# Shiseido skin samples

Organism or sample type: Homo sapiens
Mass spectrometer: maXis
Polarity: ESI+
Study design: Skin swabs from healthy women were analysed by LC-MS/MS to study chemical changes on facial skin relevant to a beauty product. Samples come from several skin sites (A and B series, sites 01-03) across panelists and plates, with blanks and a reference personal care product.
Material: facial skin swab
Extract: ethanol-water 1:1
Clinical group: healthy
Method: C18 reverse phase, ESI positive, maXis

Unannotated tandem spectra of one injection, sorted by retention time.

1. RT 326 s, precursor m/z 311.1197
| m/z | rel_int [%] |
| :--- | :--- |
| 193.0900 | 100 |
| 309.1426 | 61 |
| 263.0790 | 59 |
| 303.8950 | 57 |
| 184.9402 | 54 |
| 142.9500 | 49 |
| 293.2011 | 47 |
| 81.0576 | 44 |
| 293.0206 | 11 |

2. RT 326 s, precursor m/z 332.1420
| m/z | rel_int [%] |
| :--- | :--- |
| 149.0577 | 100 |
| 254.2467 | 43 |
| 253.1576 | 39 |
| 233.1251 | 39 |
| 170.0640 | 38 |
| 312.1382 | 33 |
| 302.9624 | 31 |
| 313.1224 | 25 |
| 251.0504 | 24 |
| 225.1095 | 23 |

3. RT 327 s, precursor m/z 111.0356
| m/z | rel_int [%] |
| :--- | :--- |
| 74.9326 | 100 |
| 79.0167 | 73 |
| 97.0251 | 73 |
| 87.0052 | 68 |

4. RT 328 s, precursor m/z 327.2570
| m/z | rel_int [%] |
| :--- | :--- |
| 226.2159 | 100 |
| 299.2693 | 10 |
| 227.2214 | 7 |
| 128.0692 | 4 |
| 226.2648 | 3 |
| 196.0862 | 3 |
| 235.2074 | 3 |
| 299.3089 | 3 |
| 308.9091 | 3 |
| 218.2032 | 2 |

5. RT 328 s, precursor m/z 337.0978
| m/z | rel_int [%] |
| :--- | :--- |
| 335.2152 | 100 |
| 126.0191 | 72 |
| 193.1987 | 67 |
| 165.0198 | 63 |
| 207.0669 | 53 |
| 233.1494 | 50 |
| 307.1353 | 50 |
| 169.0989 | 47 |
| 329.8900 | 45 |

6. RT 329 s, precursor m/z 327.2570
| m/z | rel_int [%] |
| :--- | :--- |
| 327.2596 | 100 |
| 226.2143 | 79 |
| 227.2237 | 10 |
| 299.2651 | 10 |
| 123.1143 | 8 |
| 145.0927 | 8 |
| 217.1957 | 8 |
| 101.0554 | 7 |
| 107.0863 | 7 |
| 263.0308 | 6 |

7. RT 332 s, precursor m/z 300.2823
| m/z | rel_int [%] |
| :--- | :--- |
| 282.2778 | 100 |
| 239.2090 | 18 |
| 229.0904 | 16 |
| 281.1378 | 16 |
| 197.0433 | 16 |
| 252.2683 | 13 |
| 197.1289 | 11 |
| 165.9951 | 11 |
| 253.1928 | 10 |
| 283.2762 | 7 |

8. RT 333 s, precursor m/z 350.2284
| m/z | rel_int [%] |
| :--- | :--- |
| 140.0369 | 100 |
| 141.0392 | 3 |
| 142.0330 | 3 |
| 141.0840 | 2 |

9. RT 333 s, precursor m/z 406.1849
| m/z | rel_int [%] |
| :--- | :--- |
| 388.1832 | 100 |
| 389.1854 | 29 |
| 390.1864 | 8 |
| 271.2397 | 8 |
| 250.0534 | 8 |
| 314.3333 | 8 |
| 299.3116 | 7 |
| 283.0801 | 6 |
| 220.1045 | 6 |
| 369.1443 | 6 |

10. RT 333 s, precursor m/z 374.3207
| m/z | rel_int [%] |
| :--- | :--- |
| 372.2174 | 100 |
| 162.0193 | 83 |
| 255.2331 | 25 |
| 164.0105 | 18 |
| 372.3046 | 11 |
| 269.2741 | 11 |
| 272.1589 | 11 |
| 372.3434 | 11 |
| 351.0401 | 10 |
| 263.0827 | 9 |

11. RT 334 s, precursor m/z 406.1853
| m/z | rel_int [%] |
| :--- | :--- |
| 388.1827 | 100 |
| 389.1862 | 18 |
| 390.1790 | 9 |
| 268.2612 | 9 |
| 280.1929 | 7 |
| 298.2014 | 4 |
| 316.0891 | 3 |
| 174.1242 | 3 |
| 286.1656 | 3 |
| 312.2233 | 3 |

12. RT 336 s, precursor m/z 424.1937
| m/z | rel_int [%] |
| :--- | :--- |
| 406.1913 | 100 |
| 388.1810 | 33 |
| 407.1940 | 23 |
| 408.1873 | 9 |
| 389.1932 | 6 |
| 243.0547 | 5 |
| 170.0812 | 4 |
| 418.0326 | 4 |
| 240.1265 | 4 |
| 348.9404 | 4 |

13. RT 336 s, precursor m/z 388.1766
| m/z | rel_int [%] |
| :--- | :--- |
| 254.2457 | 100 |
| 388.1807 | 82 |
| 105.0685 | 71 |
| 337.1390 | 58 |
| 334.8922 | 55 |
| 369.6981 | 52 |
| 221.1460 | 45 |
| 268.2526 | 42 |
| 315.2963 | 42 |
| 326.2972 | 40 |

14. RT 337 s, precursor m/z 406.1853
| m/z | rel_int [%] |
| :--- | :--- |
| 406.1911 | 100 |
| 388.1832 | 24 |
| 389.1991 | 3 |
| 389.2867 | 2 |
| 390.2128 | 2 |
| 324.2127 | 2 |
| 180.0879 | 2 |
| 316.0885 | 2 |
| 251.1687 | 1 |
| 247.0899 | 1 |

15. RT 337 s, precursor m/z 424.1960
| m/z | rel_int [%] |
| :--- | :--- |
| 406.1916 | 100 |
| 320.2939 | 44 |
| 388.1823 | 37 |
| 424.1998 | 23 |
| 407.2020 | 13 |
| 408.2129 | 10 |
| 321.2979 | 10 |
| 368.8750 | 7 |
| 390.1970 | 6 |
| 407.2342 | 6 |

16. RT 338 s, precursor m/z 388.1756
| m/z | rel_int [%] |
| :--- | :--- |
| 314.8497 | 100 |
| 298.8566 | 98 |
| 315.0404 | 98 |
| 233.1869 | 88 |
| 256.8817 | 87 |
| 273.0430 | 84 |
| 129.1022 | 83 |
| 368.8649 | 81 |
| 323.0286 | 80 |
| 274.8917 | 78 |

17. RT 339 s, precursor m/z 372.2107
| m/z | rel_int [%] |
| :--- | :--- |
| 162.0200 | 100 |
| 268.2693 | 48 |
| 293.1467 | 11 |
| 266.1548 | 10 |
| 324.8901 | 10 |
| 320.8708 | 9 |
| 129.0547 | 9 |
| 179.0466 | 8 |
| 215.0482 | 8 |
| 258.2757 | 6 |

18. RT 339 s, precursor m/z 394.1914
| m/z | rel_int [%] |
| :--- | :--- |
| 199.1663 | 100 |
| 123.0387 | 66 |
| 392.2630 | 56 |
| 177.1190 | 51 |
| 297.1779 | 51 |
| 293.1024 | 46 |
| 253.1564 | 43 |
| 320.8887 | 43 |
| 365.6736 | 41 |
| 233.1086 | 41 |

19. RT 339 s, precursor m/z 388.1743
| m/z | rel_int [%] |
| :--- | :--- |
| 368.8750 | 100 |
| 316.8498 | 89 |
| 305.8379 | 84 |
| 292.8948 | 83 |
| 359.2421 | 80 |
| 95.0854 | 76 |
| 198.1864 | 76 |
| 281.0666 | 66 |
| 202.1100 | 64 |
| 339.9460 | 63 |

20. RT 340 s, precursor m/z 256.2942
| m/z | rel_int [%] |
| :--- | :--- |
| 179.1040 | 100 |
| 245.9698 | 94 |
| 242.9798 | 90 |
| 99.1178 | 72 |
| 167.0964 | 68 |
| 221.1391 | 68 |
| 231.9905 | 56 |
| 237.2276 | 51 |

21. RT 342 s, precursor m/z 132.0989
| m/z | rel_int [%] |
| :--- | :--- |
| 86.0962 | 100 |
| 113.9581 | 45 |

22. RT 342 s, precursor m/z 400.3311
| m/z | rel_int [%] |
| :--- | :--- |
| 281.2457 | 100 |
| 270.2387 | 50 |
| 299.9048 | 49 |
| 282.2591 | 46 |
| 223.1180 | 40 |
| 384.0023 | 38 |
| 211.1367 | 37 |
| 279.8831 | 33 |
| 382.9257 | 33 |
| 328.1558 | 31 |

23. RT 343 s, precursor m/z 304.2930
| m/z | rel_int [%] |
| :--- | :--- |
| 212.2347 | 100 |
| 91.0553 | 47 |
| 213.2391 | 15 |
| 261.1154 | 11 |
| 284.1593 | 9 |
| 198.9535 | 9 |
| 225.1215 | 8 |
| 302.1974 | 8 |
| 191.1850 | 7 |
| 269.2262 | 7 |

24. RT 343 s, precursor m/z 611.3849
| m/z | rel_int [%] |
| :--- | :--- |
| 117.0915 | 100 |
| 147.1026 | 64 |
| 133.0829 | 58 |
| 148.1025 | 43 |
| 219.1575 | 42 |
| 87.0415 | 33 |
| 161.1167 | 25 |
| 103.0738 | 24 |
| 229.1401 | 24 |
| 221.1435 | 23 |

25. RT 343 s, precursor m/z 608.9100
| m/z | rel_int [%] |
| :--- | :--- |
| 103.0746 | 100 |
| 117.0916 | 93 |
| 89.0570 | 42 |
| 133.0829 | 33 |
| 607.3548 | 32 |
| 131.1081 | 29 |
| 175.1266 | 28 |
| 191.1275 | 28 |
| 147.1036 | 27 |
| 161.1230 | 25 |

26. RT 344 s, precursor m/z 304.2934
| m/z | rel_int [%] |
| :--- | :--- |
| 212.2373 | 100 |
| 91.0570 | 32 |
| 154.0180 | 18 |
| 275.0255 | 18 |
| 255.0514 | 13 |
| 199.0667 | 9 |

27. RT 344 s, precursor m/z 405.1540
| m/z | rel_int [%] |
| :--- | :--- |
| 387.1475 | 100 |
| 388.8890 | 91 |
| 369.1411 | 90 |
| 258.9964 | 87 |
| 351.1328 | 71 |
| 397.1975 | 69 |
| 176.1053 | 67 |
| 261.1028 | 63 |
| 368.2016 | 60 |
| 165.0704 | 60 |

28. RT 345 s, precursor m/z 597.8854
| m/z | rel_int [%] |
| :--- | :--- |
| 103.0748 | 100 |
| 161.1167 | 87 |
| 595.3014 | 85 |
| 177.1079 | 83 |
| 133.0879 | 82 |
| 117.0925 | 65 |
| 284.1319 | 46 |
| 493.9836 | 46 |
| 341.1155 | 46 |
| 135.0801 | 43 |

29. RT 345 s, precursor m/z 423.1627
| m/z | rel_int [%] |
| :--- | :--- |
| 405.1635 | 100 |
| 406.1651 | 18 |
| 369.1448 | 15 |
| 387.1454 | 12 |
| 370.1371 | 11 |
| 251.9070 | 9 |
| 353.1274 | 9 |
| 303.1524 | 8 |
| 275.1922 | 7 |
| 405.3936 | 6 |

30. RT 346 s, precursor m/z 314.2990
| m/z | rel_int [%] |
| :--- | :--- |
| 296.2912 | 100 |
| 297.2941 | 45 |
| 266.2804 | 34 |
| 113.1325 | 23 |
| 179.1789 | 22 |
| 149.0639 | 19 |
| 279.2815 | 16 |
| 117.0525 | 15 |
| 312.2690 | 14 |
| 309.7939 | 13 |

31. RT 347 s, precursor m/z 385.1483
| m/z | rel_int [%] |
| :--- | :--- |
| 367.1440 | 100 |
| 287.1899 | 24 |
| 243.1608 | 17 |
| 305.2000 | 16 |
| 259.1575 | 12 |
| 296.2881 | 12 |
| 261.1719 | 11 |
| 269.1808 | 9 |
| 225.1485 | 9 |
| 368.1497 | 9 |

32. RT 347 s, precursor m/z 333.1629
| m/z | rel_int [%] |
| :--- | :--- |
| 253.2140 | 100 |
| 331.1906 | 12 |
| 313.1797 | 9 |
| 243.1096 | 5 |
| 179.0302 | 5 |
| 313.2958 | 4 |
| 315.1766 | 4 |
| 256.2264 | 4 |
| 254.2141 | 4 |
| 172.1122 | 4 |

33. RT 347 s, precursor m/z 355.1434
| m/z | rel_int [%] |
| :--- | :--- |
| 331.2034 | 100 |
| 335.1539 | 74 |
| 114.0597 | 65 |
| 328.9293 | 53 |
| 312.2289 | 51 |
| 277.9407 | 48 |
| 265.0896 | 46 |
| 344.1926 | 43 |
| 353.1801 | 43 |
| 142.9384 | 43 |

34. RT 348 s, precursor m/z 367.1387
| m/z | rel_int [%] |
| :--- | :--- |
| 287.1890 | 100 |
| 305.1996 | 88 |
| 241.1466 | 56 |
| 261.1721 | 43 |
| 243.1631 | 29 |
| 223.1365 | 28 |
| 323.2072 | 25 |
| 288.1957 | 24 |
| 277.1655 | 23 |
| 259.1550 | 20 |

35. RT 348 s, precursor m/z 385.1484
| m/z | rel_int [%] |
| :--- | :--- |
| 367.1454 | 100 |
| 243.1631 | 33 |
| 287.1882 | 30 |
| 368.1487 | 29 |
| 349.1363 | 25 |
| 241.1469 | 24 |
| 269.1819 | 22 |
| 261.1721 | 15 |
| 259.1590 | 13 |
| 305.1931 | 13 |

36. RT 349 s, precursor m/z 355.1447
| m/z | rel_int [%] |
| :--- | :--- |
| 336.3018 | 100 |
| 181.0848 | 94 |
| 163.1453 | 80 |
| 263.2447 | 79 |
| 295.2267 | 76 |
| 335.1712 | 75 |
| 343.1121 | 65 |
| 142.9355 | 62 |
| 353.2965 | 60 |
| 265.0922 | 52 |

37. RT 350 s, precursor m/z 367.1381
| m/z | rel_int [%] |
| :--- | :--- |
| 287.1884 | 100 |
| 241.1435 | 78 |
| 349.1336 | 70 |
| 261.1708 | 69 |
| 305.1998 | 68 |
| 243.1626 | 57 |
| 213.0748 | 41 |
| 259.1548 | 41 |
| 173.0813 | 41 |
| 347.8857 | 39 |

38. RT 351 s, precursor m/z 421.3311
| m/z | rel_int [%] |
| :--- | :--- |
| 296.2953 | 100 |
| 318.2799 | 98 |
| 405.1577 | 87 |
| 369.1446 | 67 |
| 391.7210 | 57 |
| 365.3493 | 51 |
| 391.9881 | 50 |
| 394.2163 | 50 |
| 355.1555 | 48 |
| 364.3369 | 48 |

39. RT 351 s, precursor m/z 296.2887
| m/z | rel_int [%] |
| :--- | :--- |
| 296.2932 | 100 |
| 116.9805 | 12 |
| 294.6810 | 9 |
| 256.2243 | 9 |
| 241.0887 | 8 |
| 181.1222 | 7 |

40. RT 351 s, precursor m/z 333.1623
| m/z | rel_int [%] |
| :--- | :--- |
| 253.2121 | 100 |
| 331.3325 | 15 |
| 198.0215 | 13 |
| 331.1950 | 13 |
| 246.0194 | 12 |
| 269.1794 | 9 |
| 295.1830 | 9 |
| 308.0865 | 9 |
| 313.1512 | 9 |
| 261.0354 | 9 |

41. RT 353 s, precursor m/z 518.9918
| m/z | rel_int [%] |
| :--- | :--- |
| 517.3331 | 100 |
| 498.4942 | 60 |
| 501.3194 | 31 |
| 507.4967 | 30 |
| 89.0596 | 29 |
| 486.5129 | 26 |
| 451.4904 | 23 |
| 136.0868 | 21 |
| 396.2851 | 21 |
| 423.1733 | 20 |

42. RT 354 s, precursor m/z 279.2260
| m/z | rel_int [%] |
| :--- | :--- |
| 279.2291 | 100 |
| 95.0829 | 42 |
| 193.9459 | 37 |
| 245.0042 | 34 |
| 237.0695 | 29 |
| 131.0883 | 28 |
| 230.9615 | 28 |
| 113.0569 | 28 |
| 209.1522 | 26 |
| 163.1124 | 25 |

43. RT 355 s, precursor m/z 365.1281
| m/z | rel_int [%] |
| :--- | :--- |
| 251.0241 | 100 |
| 337.1707 | 90 |
| 363.2351 | 90 |
| 363.1631 | 82 |
| 237.1299 | 72 |
| 309.0199 | 71 |
| 145.1011 | 71 |
| 147.1140 | 64 |
| 267.2599 | 64 |
| 300.8854 | 63 |

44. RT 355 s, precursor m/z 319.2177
| m/z | rel_int [%] |
| :--- | :--- |
| 301.2158 | 100 |
| 205.9237 | 55 |
| 278.0320 | 53 |
| 212.9273 | 51 |
| 213.0401 | 45 |
| 290.8942 | 44 |
| 248.9540 | 39 |
| 267.1203 | 39 |
| 223.9225 | 30 |
| 155.0169 | 28 |

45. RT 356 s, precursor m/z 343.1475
| m/z | rel_int [%] |
| :--- | :--- |
| 163.0748 | 100 |
| 164.0816 | 34 |
| 105.0321 | 27 |
| 95.0529 | 14 |
| 222.0789 | 14 |
| 164.1406 | 13 |
| 308.9192 | 13 |
| 169.0838 | 13 |
| 188.9845 | 13 |
| 163.1273 | 12 |

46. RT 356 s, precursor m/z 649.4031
| m/z | rel_int [%] |
| :--- | :--- |
| 649.4087 | 100 |
| 103.0788 | 10 |
| 133.0843 | 9 |
| 117.0863 | 9 |
| 386.6520 | 8 |
| 191.1261 | 7 |
| 161.1209 | 7 |
| 283.1754 | 7 |
| 239.1500 | 6 |
| 272.1582 | 6 |

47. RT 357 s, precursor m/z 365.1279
| m/z | rel_int [%] |
| :--- | :--- |
| 345.2692 | 100 |
| 211.2044 | 95 |
| 135.0624 | 67 |
| 327.2530 | 60 |
| 99.0439 | 36 |
| 357.8662 | 35 |
| 278.1127 | 34 |
| 283.2942 | 32 |
| 247.2256 | 28 |
| 81.0699 | 25 |

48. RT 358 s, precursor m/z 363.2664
| m/z | rel_int [%] |
| :--- | :--- |
| 345.2614 | 100 |
| 109.1015 | 49 |
| 135.0652 | 44 |
| 327.2539 | 41 |
| 345.3720 | 34 |
| 333.6674 | 33 |
| 99.0441 | 31 |
| 237.1337 | 25 |
| 363.2642 | 25 |
| 117.0509 | 23 |

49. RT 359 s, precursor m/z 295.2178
| m/z | rel_int [%] |
| :--- | :--- |
| 293.2140 | 100 |
| 203.1068 | 88 |
| 278.1185 | 79 |
| 277.9661 | 78 |
| 273.1373 | 67 |
| 235.1633 | 51 |
| 248.9868 | 34 |
| 134.9535 | 20 |

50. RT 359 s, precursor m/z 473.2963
| m/z | rel_int [%] |
| :--- | :--- |
| 314.2649 | 100 |
| 301.1793 | 94 |
| 361.9050 | 94 |
| 325.2782 | 80 |
| 161.1263 | 77 |
| 432.7181 | 75 |
| 287.1992 | 72 |
| 383.0052 | 72 |
| 411.1690 | 69 |
| 165.1305 | 67 |

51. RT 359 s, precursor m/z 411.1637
| m/z | rel_int [%] |
| :--- | :--- |
| 331.2141 | 100 |
| 393.1585 | 77 |
| 243.1599 | 40 |
| 225.1525 | 36 |
| 287.1901 | 33 |
| 332.2190 | 32 |
| 349.2287 | 30 |
| 305.2022 | 29 |
| 241.1449 | 27 |
| 279.1830 | 26 |

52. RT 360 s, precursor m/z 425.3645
| m/z | rel_int [%] |
| :--- | :--- |
| 322.3099 | 100 |
| 323.3118 | 30 |
| 324.3147 | 5 |
| 294.8551 | 3 |
| 360.0583 | 2 |
| 347.1911 | 2 |
| 323.1713 | 2 |
| 373.8437 | 2 |
| 388.2994 | 2 |
| 389.2934 | 2 |

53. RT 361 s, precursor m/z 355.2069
| m/z | rel_int [%] |
| :--- | :--- |
| 107.0692 | 100 |
| 187.0255 | 15 |
| 275.2577 | 13 |
| 276.2601 | 4 |
| 89.0596 | 4 |
| 205.0366 | 3 |
| 211.0888 | 3 |

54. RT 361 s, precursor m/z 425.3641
| m/z | rel_int [%] |
| :--- | :--- |
| 322.3102 | 100 |
| 323.3124 | 40 |
| 166.0955 | 5 |
| 378.8598 | 4 |
| 405.1313 | 4 |
| 402.1624 | 4 |
| 248.2443 | 4 |
| 113.9639 | 3 |
| 95.0883 | 3 |
| 347.1880 | 3 |

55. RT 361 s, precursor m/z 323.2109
| m/z | rel_int [%] |
| :--- | :--- |
| 305.2411 | 100 |
| 136.9345 | 99 |
| 247.0846 | 89 |
| 279.1437 | 84 |
| 196.9521 | 47 |
| 321.2337 | 36 |

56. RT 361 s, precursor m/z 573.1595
| m/z | rel_int [%] |
| :--- | :--- |
| 133.0878 | 100 |
| 383.7638 | 71 |
| 240.1164 | 69 |
| 571.3616 | 64 |
| 161.1143 | 61 |
| 286.1527 | 60 |
| 571.4207 | 59 |
| 276.1495 | 57 |
| 434.1877 | 57 |
| 312.0661 | 55 |

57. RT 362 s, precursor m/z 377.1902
| m/z | rel_int [%] |
| :--- | :--- |
| 297.2390 | 100 |
| 298.2406 | 33 |
| 299.2440 | 9 |
| 333.1717 | 8 |
| 375.2262 | 8 |
| 263.0700 | 7 |
| 245.0327 | 6 |
| 297.3015 | 6 |
| 287.0873 | 6 |
| 375.3538 | 6 |

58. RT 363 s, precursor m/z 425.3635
| m/z | rel_int [%] |
| :--- | :--- |
| 322.3086 | 100 |
| 323.3152 | 22 |
| 370.6931 | 18 |
| 411.1595 | 17 |
| 266.8523 | 15 |
| 335.1936 | 15 |
| 309.2122 | 13 |
| 350.0946 | 13 |
| 301.1990 | 12 |
| 305.0793 | 12 |

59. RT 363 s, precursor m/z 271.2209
| m/z | rel_int [%] |
| :--- | :--- |
| 255.2352 | 100 |
| 237.2166 | 40 |
| 129.0929 | 35 |
| 261.0926 | 27 |
| 150.1437 | 26 |
| 163.0738 | 26 |
| 271.2232 | 25 |
| 164.1481 | 24 |
| 219.0544 | 24 |
| 237.1206 | 23 |

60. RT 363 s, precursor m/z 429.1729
| m/z | rel_int [%] |
| :--- | :--- |
| 411.1759 | 100 |
| 323.3150 | 31 |
| 412.1872 | 29 |
| 384.6870 | 23 |
| 267.1850 | 21 |
| 327.3127 | 21 |
| 190.1091 | 20 |
| 386.8344 | 20 |
| 331.2025 | 19 |
| 427.1082 | 19 |
